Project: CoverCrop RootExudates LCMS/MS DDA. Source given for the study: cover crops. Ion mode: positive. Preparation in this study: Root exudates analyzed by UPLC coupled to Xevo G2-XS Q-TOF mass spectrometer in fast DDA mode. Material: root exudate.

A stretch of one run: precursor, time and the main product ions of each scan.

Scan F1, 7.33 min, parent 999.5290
119.089 4
129.050 3
369.159 3
466.196 3
479.349 11
497.362 100
497.387 5
498.363 28
498.377 16
511.149 4
515.375 79
516.369 9
516.384 20
517.398 8
655.384 14
656.378 5
661.429 7
673.383 11
673.410 9
674.400 7
677.434 4
691.406 10
692.420 5
744.786 4
854.465 5
875.504 3
888.814 3
985.972 4

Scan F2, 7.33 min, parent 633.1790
119.089 38
125.101 34
231.144 85
264.156 30
290.141 29
342.179 29
347.104 27
365.127 100
366.189 37
415.052 27
425.177 30
427.282 42
428.212 29
445.120 30
447.487 29
452.132 27
491.726 36
497.292 39
507.873 72
513.148 87
522.430 30
523.231 37
575.310 34
577.384 28
588.322 37
602.302 41
607.329 29
621.396 32

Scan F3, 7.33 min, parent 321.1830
69.988 4
109.071 15
111.048 4
113.063 5
115.063 5
117.078 6
123.120 4
135.083 5
140.032 100
140.041 32
141.047 8
160.094 7
163.119 5
164.045 5
177.126 4
191.107 5
194.896 4
197.094 10
199.080 6
215.154 5
221.130 6
222.112 45
223.117 13
232.086 5
239.098 6
239.188 4
265.149 4
281.168 8

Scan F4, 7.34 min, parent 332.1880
95.089 10
96.043 20
96.050 11
107.088 23
108.047 11
109.103 20
121.031 10
121.105 25
136.048 10
152.036 13
152.107 31
169.104 9
176.079 19
191.147 14
204.978 26
209.969 10
213.112 11
234.185 100
234.196 71
247.132 22
250.146 14
276.195 13
284.200 10
291.219 10
292.229 12
314.290 16
315.279 17
315.294 14

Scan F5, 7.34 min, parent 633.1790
101.064 30
103.076 30
134.999 33
175.149 35
254.104 34
261.108 29
267.130 51
320.230 96
336.983 47
351.208 48
357.190 40
365.126 100
377.190 60
392.184 33
409.180 37
419.229 46
455.182 30
534.329 47
538.599 37
548.325 54
581.193 35
583.826 30
589.349 48
594.686 59
597.348 31
606.310 68
611.884 46
628.547 48

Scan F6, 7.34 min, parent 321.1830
55.053 5
94.033 6
113.048 8
129.073 6
131.083 5
133.115 8
136.077 5
139.048 9
140.034 100
140.041 73
141.036 9
141.045 32
164.875 5
173.094 5
179.054 7
220.103 11
221.121 7
222.108 27
222.119 10
222.151 5
223.122 12
239.139 15
246.120 15
263.158 6
267.175 8
285.091 6
303.178 8
321.179 16

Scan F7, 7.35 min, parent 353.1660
100.124 48
107.047 27
121.101 31
123.045 41
133.065 54
145.110 47
148.082 35
150.099 39
157.069 52
175.158 50
181.976 100
186.132 30
192.098 66
192.106 35
193.066 31
206.152 30
208.176 48
257.070 45
265.144 77
272.163 41
272.216 53
275.154 34
277.183 29
293.166 38
295.179 51
300.206 43
323.254 34
336.271 68

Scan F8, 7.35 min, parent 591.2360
157.084 40
227.128 100
245.137 50
271.141 32
281.077 33
289.076 31
319.155 52
365.202 69
369.177 44
369.205 39
383.213 32
387.187 56
387.202 57
387.219 75
401.225 62
401.263 30
421.747 49
447.129 29
487.079 53
489.293 54
521.278 39
523.258 56
539.280 34
539.302 47
547.302 38
551.117 34
557.304 39
574.431 53

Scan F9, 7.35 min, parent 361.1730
96.042 8
117.070 6
127.006 6
128.062 5
147.044 6
178.051 13
181.089 11
189.049 6
189.068 7
198.122 5
200.212 5
201.057 7
204.111 7
212.784 7
260.117 5
269.042 9
273.183 5
278.209 14
278.221 12
279.214 7
285.153 16
301.198 9
306.212 7
309.257 10
320.207 6
320.246 22
321.135 100
343.182 6

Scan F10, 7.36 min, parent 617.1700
189.043 8
189.127 11
207.065 38
238.085 12
252.057 24
253.146 9
265.105 100
321.135 10
328.139 8
337.023 7
368.158 15
368.208 8
381.066 8
403.092 47
403.111 35
404.108 23
421.143 13
426.221 7
444.178 10
457.178 10
458.239 8
489.980 8
522.549 8
530.959 8
556.747 9
574.330 10
588.309 10
593.780 9

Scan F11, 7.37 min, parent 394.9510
100.116 13
111.054 15
153.094 12
197.059 13
206.158 16
226.160 12
239.061 34
240.083 100
241.086 12
261.917 15
267.068 22
268.079 57
269.082 14
281.195 21
289.221 17
302.256 15
338.983 13
350.185 12
353.140 16
355.153 21
362.965 15
367.148 13
377.155 13
377.253 13
377.274 13
377.318 19
378.930 13
379.958 75

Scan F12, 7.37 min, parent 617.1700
98.100 7
149.026 9
171.036 19
181.092 10
207.059 7
226.137 7
265.110 100
266.114 32
269.089 9
318.058 7
351.210 7
363.650 7
403.086 10
403.104 63
404.101 11
404.117 8
410.271 10
421.136 9
421.150 13
437.782 7
443.147 18
466.191 7
479.158 11
494.084 8
557.092 15
569.314 19
572.494 7
600.312 7
